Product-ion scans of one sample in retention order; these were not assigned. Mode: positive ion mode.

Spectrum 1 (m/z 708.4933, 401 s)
[144.0879, 30] [166.0918, 100] [226.9483, 44] [311.3095, 40] [438.1748, 29] [439.2162, 60] [481.2574, 37] [495.2605, 32] [525.2781, 44] [529.3622, 29] [607.3798, 66] [608.4066, 30] [642.4391, 82] [702.4113, 39]

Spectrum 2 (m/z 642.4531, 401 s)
[133.0910, 100] [144.0825, 52] [166.0896, 70] [183.2196, 50] [188.1184, 42] [222.2006, 44] [260.1665, 50] [283.2894, 42] [312.3000, 53] [367.8696, 53] [427.3012, 47] [471.1445, 61] [590.6758, 50] [615.9614, 42]

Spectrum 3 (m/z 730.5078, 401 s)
[89.0654, 2] [188.1097, 3] [233.1164, 2] [509.6755, 3] [510.0354, 3] [664.9294, 3] [671.1573, 2] [685.2346, 2] [685.4371, 34] [686.0145, 2] [686.4451, 100] [687.4473, 25] [688.4563, 9] [708.9816, 3]

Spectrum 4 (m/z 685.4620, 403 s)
[89.0619, 56] [144.0785, 58] [166.0895, 70] [177.1274, 100] [210.1209, 86] [356.2497, 65] [377.2202, 81] [440.2110, 63] [496.2766, 58] [552.3575, 54] [598.8995, 58] [642.9300, 58] [650.9005, 70] [657.2422, 61]

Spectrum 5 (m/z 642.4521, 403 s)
[89.0653, 63] [133.0836, 55] [177.1134, 75] [260.1663, 54] [284.2664, 51] [287.1541, 43] [314.2179, 57] [331.1640, 100] [470.3420, 49] [471.1521, 46] [572.3374, 71] [583.5858, 63] [606.8977, 63] [626.4150, 45]

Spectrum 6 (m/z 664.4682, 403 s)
[89.0593, 7] [133.0909, 5] [327.0823, 10] [363.1732, 5] [383.1446, 48] [384.1455, 14] [439.2079, 64] [440.2079, 20] [495.2688, 100] [496.2768, 20] [551.3294, 86] [552.3367, 24] [607.3939, 30] [608.3995, 18]

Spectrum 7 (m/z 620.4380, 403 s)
[90.0667, 69] [124.0858, 71] [144.0824, 100] [166.0895, 67] [179.1610, 61] [228.1790, 59] [240.9577, 61] [289.1993, 61] [291.1866, 63] [421.2479, 67] [513.3950, 59] [547.3466, 65] [577.3223, 84] [588.2921, 73]

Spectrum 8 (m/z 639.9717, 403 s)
[89.0653, 44] [133.0867, 42] [144.0747, 39] [177.1143, 100] [185.2181, 34] [189.0813, 51] [221.1470, 67] [286.1827, 37] [370.1961, 42] [427.3010, 35] [429.2931, 35] [455.3257, 34] [472.3349, 52] [481.2711, 34]

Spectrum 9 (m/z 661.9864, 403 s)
[147.1206, 7] [166.0935, 10] [307.1133, 6] [327.0785, 14] [383.1421, 26] [384.1506, 6] [439.2061, 50] [440.2086, 19] [495.2695, 100] [496.2730, 32] [551.3323, 67] [552.3345, 29] [607.3983, 48] [608.3969, 18]

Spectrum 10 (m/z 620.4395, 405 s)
[73.0398, 39] [80.0592, 40] [133.0924, 85] [166.0892, 100] [177.1102, 46] [178.1127, 46] [286.1713, 38] [416.2380, 45] [501.3517, 63] [513.7406, 51] [516.3156, 55] [559.1152, 52] [574.3357, 37] [617.3442, 55]

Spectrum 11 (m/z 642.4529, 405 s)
[102.0751, 33] [144.0762, 66] [166.0910, 100] [177.1168, 49] [195.1239, 31] [286.1817, 68] [289.1722, 28] [333.1897, 43] [374.3031, 35] [421.2282, 36] [472.3201, 28] [484.3739, 32] [545.3638, 28] [557.3832, 34]

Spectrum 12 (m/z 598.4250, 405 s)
[89.0651, 68] [155.0691, 45] [164.1070, 48] [166.0974, 37] [177.1135, 56] [183.2105, 35] [283.2564, 52] [421.2994, 45] [492.9472, 37] [507.7619, 36] [532.9013, 36] [552.8474, 39] [595.3622, 37] [596.2879, 100]

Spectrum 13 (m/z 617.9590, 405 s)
[93.0735, 54] [133.0833, 63] [139.1440, 51] [166.0911, 100] [167.1012, 76] [188.1092, 68] [221.1465, 64] [240.9612, 63] [286.1821, 92] [288.1914, 49] [333.2025, 85] [377.2014, 56] [409.1544, 54] [577.3311, 54]

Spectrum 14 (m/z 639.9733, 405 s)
[83.0872, 44] [85.1063, 52] [144.0712, 52] [166.0892, 61] [188.1155, 100] [210.1134, 48] [286.1865, 74] [287.1377, 48] [324.2167, 77] [346.7360, 40] [421.2445, 53] [538.0494, 61] [598.4017, 45] [613.3438, 83]

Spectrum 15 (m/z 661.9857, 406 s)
[251.0517, 8] [327.0738, 8] [363.1748, 7] [383.1421, 45] [384.1508, 6] [439.2056, 48] [440.2098, 7] [495.2675, 100] [496.2779, 26] [551.3306, 89] [552.3339, 35] [553.3339, 7] [607.3889, 33] [608.3993, 10]

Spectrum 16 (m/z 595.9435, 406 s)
[89.0631, 33] [144.0821, 100] [175.0969, 16] [178.1212, 18] [199.0975, 18] [209.1514, 22] [223.1036, 18] [232.1338, 23] [289.1662, 20] [333.1902, 20] [412.2031, 19] [456.3318, 21] [465.3085, 18] [552.9374, 20]

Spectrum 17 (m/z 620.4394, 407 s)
[144.0739, 45] [166.0966, 40] [169.2001, 41] [188.1085, 47] [210.1198, 50] [324.2385, 40] [410.1503, 43] [411.1457, 77] [421.2487, 100] [467.3718, 41] [469.3666, 42] [564.9769, 43] [576.4185, 40] [577.3505, 78]

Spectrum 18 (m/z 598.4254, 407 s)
[89.0648, 36] [133.0902, 50] [221.1418, 20] [227.1198, 16] [242.9394, 19] [339.6729, 16] [376.1912, 23] [378.1968, 16] [470.3671, 18] [470.9618, 22] [497.3143, 17] [512.3960, 16] [562.3587, 16] [596.2979, 100]

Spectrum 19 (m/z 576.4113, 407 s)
[89.0571, 66] [142.0535, 52] [144.0816, 62] [177.1154, 89] [199.0968, 71] [221.1363, 62] [347.1741, 46] [375.1039, 46] [391.1994, 48] [431.7508, 45] [487.3287, 48] [515.3583, 70] [537.3251, 100] [573.4106, 68]

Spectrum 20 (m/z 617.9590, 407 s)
[89.0625, 100] [144.0773, 74] [166.0886, 38] [177.1116, 60] [240.9593, 47] [283.1696, 34] [333.1799, 34] [379.2264, 37] [409.1532, 44] [411.1541, 32] [451.3600, 33] [532.6935, 33] [574.0129, 35] [587.3460, 32]

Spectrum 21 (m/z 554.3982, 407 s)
[211.1467, 74] [229.1417, 71] [230.1506, 86] [239.1292, 83] [271.1989, 79] [283.2554, 91] [305.2080, 76] [328.3031, 71] [375.1903, 71] [385.2835, 76] [401.2998, 69] [522.6630, 98] [551.3828, 100] [552.4340, 71]

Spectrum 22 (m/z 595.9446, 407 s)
[81.0716, 35] [86.1061, 37] [133.0902, 32] [144.0775, 39] [166.0890, 97] [177.1173, 100] [199.1238, 40] [210.1198, 35] [287.1417, 33] [333.1923, 50] [429.2378, 42] [455.3368, 35] [515.4017, 55] [525.2457, 35]

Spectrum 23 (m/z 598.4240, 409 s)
[85.0976, 18] [89.0648, 31] [144.0814, 19] [166.0970, 20] [177.1139, 29] [188.0996, 22] [375.2024, 20] [392.1452, 17] [530.2682, 21] [533.2081, 18] [547.5519, 18] [574.3179, 18] [579.1094, 24] [596.2958, 100]

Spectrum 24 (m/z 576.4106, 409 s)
[89.0648, 53] [102.0682, 53] [144.0763, 100] [146.1008, 51] [167.0922, 63] [170.0942, 54] [177.1094, 89] [408.3536, 64] [421.2543, 81] [445.2080, 63] [469.3516, 56] [516.9219, 64] [573.5238, 53] [574.3302, 61]

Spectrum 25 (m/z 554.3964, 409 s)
[133.0901, 56] [144.0814, 100] [166.0884, 56] [221.1360, 51] [276.1656, 59] [296.1550, 51] [408.7531, 49] [437.4078, 59] [481.2680, 49] [482.1494, 97] [488.8069, 54] [541.0380, 63] [551.3812, 63] [552.3848, 89]

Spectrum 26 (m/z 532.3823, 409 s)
[89.0648, 55] [133.0901, 80] [135.1275, 32] [138.1002, 37] [144.0814, 100] [155.0879, 40] [169.0756, 45] [177.1077, 40] [329.0887, 42] [369.1886, 32] [465.3065, 40] [469.4303, 42] [471.9164, 58] [474.2873, 43]

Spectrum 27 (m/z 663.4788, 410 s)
[327.0773, 17] [363.1749, 6] [383.1386, 27] [384.1483, 9] [439.2062, 46] [440.2067, 20] [495.2672, 97] [496.2642, 26] [497.2818, 8] [551.3318, 100] [552.3321, 21] [553.3485, 9] [607.3871, 37] [608.3942, 17]

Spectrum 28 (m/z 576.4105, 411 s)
[89.0589, 66] [133.0977, 83] [144.0779, 76] [377.2145, 59] [422.2278, 71] [445.2059, 100] [481.2968, 66] [493.2149, 63] [504.0471, 83] [510.0903, 85] [514.3752, 85] [542.3892, 95] [544.2614, 68] [571.3744, 78]

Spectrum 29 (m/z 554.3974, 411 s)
[89.0589, 59] [144.0817, 57] [175.1049, 61] [177.1352, 50] [313.2905, 54] [331.1741, 56] [332.6722, 52] [333.1937, 100] [419.2205, 59] [479.2433, 52] [482.1923, 70] [534.4020, 54] [551.3887, 69] [552.3937, 59]

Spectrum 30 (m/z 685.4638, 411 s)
[333.6962, 67] [371.3113, 75] [386.8369, 60] [406.4886, 67] [496.2655, 100] [551.3365, 67] [552.3245, 67] [590.4714, 58] [598.3665, 55] [630.1350, 76] [633.2753, 96] [665.4570, 98] [679.4031, 53] [682.1197, 55]

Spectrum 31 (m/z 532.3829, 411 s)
[89.0108, 57] [89.0649, 53] [133.0388, 55] [146.1011, 87] [228.1298, 74] [260.2577, 64] [269.2083, 47] [271.1506, 68] [345.2056, 66] [419.2466, 66] [430.3087, 57] [456.3307, 57] [459.8234, 100] [499.3496, 83]

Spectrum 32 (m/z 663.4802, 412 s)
[327.0803, 9] [328.0876, 3] [383.1455, 39] [439.2061, 59] [440.2083, 9] [495.2703, 100] [496.2720, 25] [497.2729, 9] [551.3300, 90] [552.3356, 31] [553.3417, 5] [607.3918, 40] [608.3984, 11] [609.3975, 3]

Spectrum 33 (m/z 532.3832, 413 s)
[89.0649, 80] [91.0672, 70] [122.0698, 67] [143.0154, 48] [144.0741, 56] [166.0888, 72] [221.1460, 100] [260.1652, 65] [311.2742, 59] [329.2166, 52] [437.2124, 61] [455.3509, 59] [488.2021, 74] [526.2987, 56]

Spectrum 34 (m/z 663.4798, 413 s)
[307.1119, 4] [327.0746, 7] [383.1443, 28] [384.1486, 8] [439.2043, 52] [440.2068, 14] [495.2677, 100] [496.2721, 22] [497.2784, 4] [551.3330, 60] [552.3329, 18] [553.3342, 5] [607.3934, 33] [608.3953, 12]

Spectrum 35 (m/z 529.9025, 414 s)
[155.0882, 67] [200.1237, 56] [229.1612, 92] [377.1690, 67] [381.2654, 56] [413.2253, 100] [417.2130, 75] [421.2461, 56] [514.3854, 56] [525.2739, 50] [526.5474, 67] [527.3550, 86]

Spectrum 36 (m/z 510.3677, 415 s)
[85.0980, 97] [87.0435, 87] [89.0652, 100] [110.0698, 97] [271.7461, 73] [276.1563, 90]

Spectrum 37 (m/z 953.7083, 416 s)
[140.9015, 4] [163.1205, 3] [178.1212, 3] [286.1852, 25] [287.1849, 11] [288.1989, 100] [289.2031, 25] [385.3725, 3] [389.4250, 3] [430.4024, 3] [466.3213, 4] [466.8187, 3] [537.3881, 3] [865.9479, 3]

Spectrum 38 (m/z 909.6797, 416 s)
[134.0927, 20] [204.1937, 14] [242.1551, 14] [244.1725, 100] [245.1740, 39] [246.1502, 13] [286.1769, 14] [289.2205, 12] [316.0845, 20] [537.3945, 69] [565.2463, 19] [566.2524, 16] [576.9413, 19] [609.4432, 16]

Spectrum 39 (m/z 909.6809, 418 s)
[89.0654, 17] [135.0914, 20] [178.1132, 17] [197.0795, 25] [242.1667, 20] [244.1704, 100] [245.1788, 22] [286.1881, 18] [288.2003, 64] [469.3201, 27] [537.4023, 76] [538.4008, 54] [577.3585, 19] [892.3920, 30]

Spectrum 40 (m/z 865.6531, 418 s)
[85.1041, 45] [133.0764, 28] [167.0440, 28] [199.1341, 32] [202.0818, 39] [203.0936, 37] [203.1572, 55] [204.1078, 34] [252.2692, 31] [532.3518, 100] [532.8687, 53] [533.0553, 31] [624.0886, 33] [658.3057, 37]

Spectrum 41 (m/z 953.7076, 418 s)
[134.0931, 3] [244.2743, 2] [286.1855, 30] [287.1861, 22] [288.1987, 100] [289.2038, 28] [290.1990, 4] [291.1760, 3] [296.1463, 2] [298.0031, 3] [329.2621, 2] [488.3597, 3] [488.8247, 3] [848.2961, 3]

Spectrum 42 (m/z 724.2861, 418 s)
[415.1152, 2] [439.1957, 1] [495.2697, 3] [551.3382, 4] [607.3970, 1] [608.4073, 2] [667.2110, 3] [683.2380, 14] [684.2432, 5] [685.2346, 6] [685.4424, 100] [686.2260, 2] [686.4445, 31] [687.4406, 2]

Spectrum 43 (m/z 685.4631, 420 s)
[182.9524, 12] [259.1396, 17] [385.1486, 13] [440.1961, 17] [442.2143, 15] [497.2643, 17] [537.3934, 14] [553.3342, 22] [609.3981, 16] [643.2939, 100] [644.3166, 36] [653.2781, 27] [664.4535, 22] [683.2568, 17]

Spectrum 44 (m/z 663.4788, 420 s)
[251.0544, 6] [327.0805, 11] [383.1458, 30] [384.1469, 6] [439.2092, 64] [440.2133, 18] [495.2690, 100] [496.2717, 33] [497.2777, 8] [551.3352, 87] [552.3409, 31] [553.3328, 10] [607.3936, 38] [608.4033, 10]

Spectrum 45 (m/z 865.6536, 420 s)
[89.0655, 66] [133.0911, 93] [135.0915, 63] [199.1223, 55] [204.1027, 41] [227.1982, 52] [276.2208, 41] [286.1832, 50] [309.1877, 45] [488.3318, 52] [532.3663, 100] [532.8646, 100] [533.3743, 63] [777.5583, 48]

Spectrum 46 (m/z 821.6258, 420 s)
[99.9931, 13] [157.0881, 13] [158.0964, 22] [160.0775, 22] [161.1085, 53] [182.2031, 14] [221.1378, 14] [466.8241, 13] [488.3312, 100] [488.8456, 35] [489.3340, 42] [615.3293, 14] [686.4366, 14] [687.4564, 11]

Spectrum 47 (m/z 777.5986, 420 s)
[118.0961, 5] [124.8968, 7] [177.1278, 5] [444.3136, 98] [444.8126, 100] [445.3202, 9] [445.8007, 8] [472.2525, 7] [495.2516, 4] [663.4844, 5] [720.6396, 7] [773.6093, 4]

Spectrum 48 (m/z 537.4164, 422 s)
[260.1664, 29] [276.1569, 23] [286.1853, 22] [300.2410, 17] [369.2025, 100] [495.2723, 15] [508.9130, 28] [535.3563, 15] [535.7318, 15]

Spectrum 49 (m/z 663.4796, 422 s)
[312.2887, 6] [327.0827, 10] [383.1427, 28] [439.2068, 70] [440.2112, 30] [495.2680, 96] [496.2744, 31] [497.2821, 7] [551.3293, 100] [552.3301, 33] [553.3405, 11] [607.3986, 36] [608.3987, 14] [609.3905, 8]

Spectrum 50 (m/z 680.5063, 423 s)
[383.1476, 11] [384.1355, 11] [401.1107, 10] [439.2090, 42] [440.2187, 37] [495.2663, 100] [496.2751, 53] [551.3306, 61] [552.3381, 18] [566.7848, 11] [607.3963, 60] [608.3924, 14] [663.4507, 30] [664.4490, 23]

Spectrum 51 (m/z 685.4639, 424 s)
[89.0623, 39] [99.1215, 46] [133.0850, 100] [177.1102, 77] [260.1761, 39] [283.1814, 40] [366.3419, 37] [441.2079, 33] [496.2723, 38] [497.2734, 38] [552.3434, 49] [553.3321, 85] [659.5963, 39] [673.5854, 38]

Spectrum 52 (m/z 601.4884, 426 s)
[170.0890, 71] [231.1925, 53] [260.1801, 59] [286.1603, 53] [301.8105, 51] [307.1831, 55] [312.0962, 100] [439.0410, 92] [519.2598, 65] [527.3530, 63] [539.3806, 57] [559.3710, 63] [573.8464, 53] [598.3784, 78]

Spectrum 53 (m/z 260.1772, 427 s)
[129.0911, 17] [130.0707, 21] [146.0601, 29] [146.1167, 19] [147.0792, 14] [159.0690, 26] [160.0735, 14] [175.0646, 100] [176.0681, 41] [186.0552, 12] [188.0758, 35] [189.0982, 10] [205.0963, 12] [258.1857, 14]

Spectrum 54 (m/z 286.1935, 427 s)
[129.0622, 12] [159.0789, 13] [162.0474, 12] [170.0640, 14] [173.0866, 15] [174.0524, 13] [175.0644, 23] [186.0609, 100] [187.0613, 27] [192.0639, 12] [212.0467, 15] [272.2083, 12] [284.2032, 13] [284.3488, 16]

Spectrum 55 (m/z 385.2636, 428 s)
[101.9450, 2] [102.0150, 20] [103.0163, 1] [104.0109, 2] [117.8736, 1] [118.9775, 12] [160.9980, 49] [162.0001, 2] [162.9928, 5] [231.0963, 6] [273.1236, 100] [274.1270, 14] [275.1225, 5]

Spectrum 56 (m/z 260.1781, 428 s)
[133.0534, 9] [144.0765, 9] [146.0617, 25] [147.0729, 9] [159.0689, 13] [162.0551, 5] [175.0641, 100] [176.0676, 6] [186.0611, 8] [188.0692, 10] [189.0802, 7] [200.1145, 12] [214.1304, 7]

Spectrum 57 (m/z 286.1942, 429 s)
[132.0537, 10] [146.0624, 26] [159.0665, 23] [162.0572, 24] [175.0650, 53] [176.0761, 11] [186.0590, 100] [187.0521, 8] [188.0728, 40] [189.0977, 10] [200.0694, 10] [201.0835, 11] [226.1313, 8] [284.2003, 12]

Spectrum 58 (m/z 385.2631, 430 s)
[84.9859, 2] [102.0151, 33] [118.9765, 13] [126.0449, 2] [160.9973, 42] [162.0017, 4] [212.0924, 2] [231.1022, 3] [273.1229, 100] [273.9585, 1] [274.1271, 11] [275.1219, 11] [382.2703, 2] [383.2839, 2]

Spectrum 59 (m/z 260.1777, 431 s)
[118.0605, 12] [130.0703, 29] [143.0809, 10] [146.0597, 25] [147.0689, 27] [159.0697, 23] [160.0730, 12] [162.0601, 11] [175.0676, 100] [176.0593, 24] [186.0577, 22] [188.0700, 45] [214.1304, 10] [258.1502, 15]

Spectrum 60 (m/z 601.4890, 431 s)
[223.1503, 81] [227.1965, 55] [258.0612, 90] [260.1696, 100] [271.1778, 95] [286.1848, 64] [287.1848, 79] [288.2011, 60] [300.2390, 50] [329.2474, 60] [420.0818, 81] [598.3924, 86] [598.9115, 69] [599.4576, 60]

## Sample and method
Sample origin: Pseudomonas aeruginosa
Instrument: microTOF LC
Sample: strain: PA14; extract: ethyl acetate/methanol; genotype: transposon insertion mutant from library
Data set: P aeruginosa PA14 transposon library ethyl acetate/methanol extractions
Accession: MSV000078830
